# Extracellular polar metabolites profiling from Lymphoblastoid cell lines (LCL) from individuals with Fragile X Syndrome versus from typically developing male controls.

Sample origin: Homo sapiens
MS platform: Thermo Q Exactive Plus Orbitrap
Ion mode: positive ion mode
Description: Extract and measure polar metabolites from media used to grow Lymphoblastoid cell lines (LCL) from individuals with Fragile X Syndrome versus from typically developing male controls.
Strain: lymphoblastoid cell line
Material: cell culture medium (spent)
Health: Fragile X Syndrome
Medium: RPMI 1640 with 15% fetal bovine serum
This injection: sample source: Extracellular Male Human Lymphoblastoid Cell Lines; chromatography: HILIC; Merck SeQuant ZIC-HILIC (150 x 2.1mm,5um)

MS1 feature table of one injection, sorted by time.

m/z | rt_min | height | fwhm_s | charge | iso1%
176.067 | 9.22 | 1.1e5 | 13 | - | -
403.425 | 9.22 | 8.4e4 | 29 | - | -
253.023 | 9.22 | 6.9e4 | 33 | - | -
245.074 | 9.22 | 6.1e4 | 12 | - | -
146.117 | 9.22 | 5.5e4 | 43 | - | -
144.927 | 9.22 | 5.5e4 | 22 | - | -
149.071 | 9.22 | 5.0e4 | 19 | - | -
137.071 | 9.22 | 4.5e4 | 28 | - | -
166.064 | 9.22 | 4.5e4 | 36 | - | -
165.139 | 9.22 | 4.4e4 | 15 | - | -
137.082 | 9.22 | 4.3e4 | 41 | - | -
576.192 | 9.25 | 6.9e4 | 16 | - | -
519.370 | 9.25 | 4.8e4 | 132 | - | -
160.181 | 9.25 | 4.7e4 | 30 | - | -
358.233 | 9.25 | 3.4e4 | 9 | - | -
157.994 | 9.25 | 3.4e4 | 12 | - | -
190.993 | 9.27 | 2.9e5 | 10 | - | -
277.150 | 9.27 | 9.5e4 | 12 | - | -
212.974 | 9.27 | 7.0e4 | 9 | - | -
260.053 | 9.27 | 6.4e4 | 7 | - | -
142.142 | 9.27 | 4.9e4 | 58 | - | -
332.331 | 9.27 | 4.6e4 | 13 | - | -
237.087 | 9.27 | 4.3e4 | 19 | - | -
148.087 | 9.27 | 3.8e4 | 35 | - | -
191.066 | 9.30 | 6.4e4 | 13 | - | -
190.119 | 9.30 | 6.1e4 | 10 | - | -
326.008 | 9.30 | 5.3e4 | 12 | - | -
97.992 | 9.30 | 5.2e4 | 29 | - | -
320.034 | 9.30 | 4.8e4 | 15 | - | -
140.070 | 9.30 | 3.2e4 | 15 | - | -
306.977 | 9.32 | 2.1e5 | 14 | - | -
175.082 | 9.32 | 7.3e4 | 9 | - | -
166.046 | 9.32 | 5.0e4 | 35 | - | -
166.097 | 9.32 | 5.0e4 | 25 | - | -
220.133 | 9.32 | 4.6e4 | 30 | - | -
143.118 | 9.32 | 3.6e4 | 10 | - | -
525.020 | 9.35 | 1.4e5 | 10 | - | -
89.108 | 9.35 | 1.1e5 | 58 | - | -
171.096 | 9.35 | 6.7e4 | 14 | - | -
272.258 | 9.35 | 5.5e4 | 55 | - | -
270.148 | 9.35 | 5.2e4 | 19 | - | -
133.097 | 9.35 | 4.7e4 | 16 | - | -
134.071 | 9.35 | 3.8e4 | 13 | - | -
136.112 | 9.35 | 3.5e4 | 10 | - | -
296.106 | 9.37 | 2.2e5 | 12 | - | -
339.972 | 9.37 | 1.9e5 | 13 | - | -
93.045 | 9.37 | 1.6e5 | 13 | - | -
304.027 | 9.37 | 1.3e5 | 13 | - | -
547.002 | 9.37 | 1.2e5 | 9 | - | -
241.021 | 9.37 | 1.1e5 | 9 | - | -
338.974 | 9.37 | 6.7e4 | 10 | - | -
580.937 | 9.37 | 6.0e4 | 9 | - | -
709.513 | 9.37 | 5.0e4 | 48 | - | -
337.977 | 9.39 | 3.5e5 | 14 | - | -
536.974 | 9.39 | 2.4e5 | 10 | 1 | 33
279.154 | 9.39 | 1.8e5 | 7 | - | -
558.956 | 9.39 | 1.5e5 | 10 | 1 | 27
298.946 | 9.39 | 1.5e5 | 14 | - | -
252.961 | 9.39 | 9.9e4 | 13 | - | -
280.983 | 9.39 | 7.9e4 | 6 | - | -
286.990 | 9.39 | 7.4e4 | 13 | - | -
88.095 | 9.39 | 5.1e4 | 53 | - | -
191.139 | 9.39 | 5.0e4 | 12 | - | -
83.086 | 9.39 | 5.0e4 | 46 | - | -
254.956 | 9.39 | 4.9e4 | 10 | - | -
684.201 | 9.39 | 4.5e4 | 23 | - | -
188.110 | 9.39 | 3.7e4 | 7 | - | -
132.150 | 9.39 | 3.6e4 | 10 | - | -
296.950 | 9.42 | 3.3e5 | 14 | - | -
242.029 | 9.42 | 1.9e5 | 14 | - | -
195.026 | 9.42 | 1.7e5 | 13 | - | -
122.027 | 9.42 | 1.6e5 | 17 | - | -
153.999 | 9.42 | 1.1e5 | 10 | - | -
120.011 | 9.42 | 1.0e5 | 13 | - | -
250.945 | 9.42 | 8.5e4 | 13 | - | -
300.968 | 9.42 | 7.6e4 | 9 | - | -
111.069 | 9.42 | 6.5e4 | 9 | - | -
177.999 | 9.42 | 6.4e4 | 14 | - | -
309.165 | 9.42 | 5.2e4 | 16 | - | -
245.022 | 9.42 | 3.9e4 | 7 | - | -
235.092 | 9.44 | 1.1e5 | 12 | - | -
404.953 | 9.44 | 9.2e4 | 6 | - | -
294.090 | 9.44 | 8.8e4 | 13 | - | -
416.909 | 9.44 | 8.1e4 | 7 | - | -
122.097 | 9.44 | 5.9e4 | 62 | - | -
113.103 | 9.44 | 4.3e4 | 17 | - | -
213.160 | 9.44 | 3.9e4 | 19 | - | -
163.098 | 9.44 | 3.8e4 | 26 | - | -
394.927 | 9.47 | 1.4e5 | 10 | - | -
136.087 | 9.47 | 9.2e4 | 83 | - | -
855.683 | 9.47 | 5.8e4 | 10 | - | -
309.053 | 9.49 | 1.2e5 | 4 | - | -
912.728 | 9.49 | 9.7e4 | 9 | - | -
182.084 | 9.49 | 7.0e4 | 43 | - | -
180.138 | 9.49 | 4.1e4 | 30 | - | -
100.022 | 9.49 | 3.8e4 | 13 | - | -
396.922 | 9.51 | 6.5e4 | 7 | - | -
190.126 | 9.51 | 6.2e4 | 27 | - | -
212.084 | 9.51 | 4.4e4 | 19 | - | -
159.157 | 9.51 | 4.0e4 | 40 | - | -
122.060 | 9.51 | 3.9e4 | 14 | - | -
198.087 | 9.51 | 3.8e4 | 12 | - | -
165.102 | 9.51 | 3.6e4 | 12 | - | -
262.103 | 9.54 | 1.6e5 | 10 | - | -
153.066 | 9.54 | 6.0e4 | 59 | - | -
217.082 | 9.54 | 5.0e4 | 7 | - | -
123.092 | 9.54 | 3.9e4 | 13 | - | -
656.883 | 9.56 | 4.7e4 | 6 | - | -
170.117 | 9.56 | 4.5e4 | 46 | - | -
98.984 | 9.59 | 1.4e5 | 14 | - | -
259.957 | 9.59 | 3.5e4 | 9 | - | -
154.122 | 9.59 | 3.4e4 | 17 | - | -
88.040 | 9.61 | 9.3e4 | 20 | - | -
74.100 | 9.61 | 7.9e4 | 11 | - | -
140.011 | 9.61 | 4.7e4 | 12 | - | -
150.091 | 9.61 | 4.6e4 | 17 | - | -
263.123 | 9.61 | 4.1e4 | 12 | - | -
152.070 | 9.63 | 1.2e5 | 23 | - | -
218.984 | 9.63 | 5.1e4 | 13 | - | -
109.101 | 9.63 | 4.9e4 | 11 | - | -
170.081 | 9.63 | 4.6e4 | 26 | - | -
110.060 | 9.66 | 3.7e5 | 26 | - | -
126.055 | 9.66 | 3.2e5 | 20 | - | -
134.045 | 9.66 | 2.2e5 | 20 | - | -
203.006 | 9.66 | 2.2e5 | 29 | - | -
154.086 | 9.66 | 1.2e5 | 16 | - | -
130.123 | 9.66 | 1.0e5 | 61 | - | -
335.931 | 9.66 | 9.6e4 | 42 | - | -
136.062 | 9.66 | 8.8e4 | 19 | - | -
276.155 | 9.66 | 7.5e4 | 13 | - | -
255.097 | 9.66 | 6.7e4 | 19 | - | -
335.073 | 9.66 | 6.2e4 | 10 | - | -
318.202 | 9.66 | 6.0e4 | 9 | - | -
163.075 | 9.66 | 5.8e4 | 55 | - | -
86.084 | 9.66 | 4.5e4 | 19 | - | -
145.097 | 9.66 | 4.5e4 | 19 | - | -
159.100 | 9.66 | 4.5e4 | 52 | - | -
460.823 | 9.68 | 2.8e5 | 20 | - | -
336.893 | 9.68 | 2.0e5 | 17 | - | -
414.883 | 9.68 | 1.6e5 | 33 | - | -
236.957 | 9.68 | 1.5e5 | 74 | - | -
238.952 | 9.68 | 7.6e4 | 71 | - | -
293.907 | 9.68 | 7.5e4 | 39 | - | -
482.805 | 9.68 | 7.3e4 | 26 | - | -
578.774 | 9.68 | 5.7e4 | 19 | - | -
256.081 | 9.68 | 5.2e4 | 14 | - | -
498.808 | 9.68 | 4.9e4 | 20 | - | -
202.107 | 9.68 | 4.8e4 | 22 | - | -
521.884 | 9.68 | 4.4e4 | 11 | - | -
127.050 | 9.68 | 4.3e4 | 14 | - | -
215.102 | 9.68 | 4.0e4 | 17 | - | -
357.933 | 9.71 | 1.6e5 | 39 | - | -
237.954 | 9.71 | 1.1e5 | 29 | - | -
353.137 | 9.71 | 6.3e4 | 7 | - | -
601.850 | 9.71 | 6.1e4 | 14 | - | -
107.070 | 9.71 | 4.0e4 | 14 | - | -
188.110 | 9.71 | 3.2e4 | 11 | - | -
167.081 | 9.73 | 1.4e5 | 27 | - | -
238.071 | 9.73 | 6.9e4 | 17 | - | -
200.201 | 9.73 | 4.8e4 | 33 | - | -
247.140 | 9.75 | 2.3e5 | 11 | - | -
223.074 | 9.75 | 1.3e5 | 10 | - | -
436.865 | 9.75 | 1.3e5 | 33 | - | -
385.072 | 9.75 | 7.2e4 | 11 | - | -
309.127 | 9.75 | 4.1e4 | 23 | - | -
89.073 | 9.75 | 3.6e4 | 14 | - | -
293.097 | 9.78 | 6.5e4 | 19 | - | -
83.050 | 9.78 | 5.0e4 | 27 | - | -
456.839 | 9.78 | 4.8e4 | 13 | - | -
209.033 | 9.78 | 4.5e4 | 10 | - | -
112.040 | 9.78 | 4.4e4 | 16 | - | -
310.113 | 9.80 | 1.7e5 | 11 | - | -
403.083 | 9.80 | 1.2e5 | 11 | - | -
458.847 | 9.80 | 9.3e4 | 30 | - | -
708.510 | 9.80 | 9.2e4 | 156 | - | -
124.076 | 9.80 | 5.7e4 | 55 | - | -
213.094 | 9.80 | 4.8e4 | 35 | - | -
93.045 | 9.80 | 4.6e4 | 16 | - | -
104.101 | 9.83 | 3.7e5 | 9 | - | -
104.116 | 9.83 | 2.9e5 | 11 | - | -
114.104 | 9.83 | 8.8e4 | 16 | - | -
414.863 | 9.83 | 6.2e4 | 26 | - | -
156.102 | 9.83 | 5.5e4 | 26 | - | -
180.138 | 9.83 | 5.1e4 | 16 | - | -
292.102 | 9.83 | 5.0e4 | 9 | - | -
160.152 | 9.83 | 4.9e4 | 133 | - | -
136.112 | 9.83 | 4.2e4 | 22 | - | -
104.073 | 9.85 | 2.5e5 | 14 | - | -
104.095 | 9.85 | 2.3e5 | 9 | - | -
358.875 | 9.85 | 2.2e5 | 32 | - | -
758.219 | 9.85 | 8.8e4 | 29 | - | -
294.905 | 9.85 | 6.3e4 | 24 | - | -
163.112 | 9.85 | 5.3e4 | 20 | - | -
174.149 | 9.85 | 4.6e4 | 45 | - | -
104.098 | 9.87 | 3.5e5 | 17 | - | -
74.095 | 9.87 | 9.6e4 | 30 | - | -
206.102 | 9.87 | 8.8e4 | 16 | - | -
269.211 | 9.87 | 7.1e4 | 17 | - | -
684.201 | 9.87 | 6.2e4 | 21 | - | -
198.017 | 9.87 | 4.5e4 | 13 | - | -
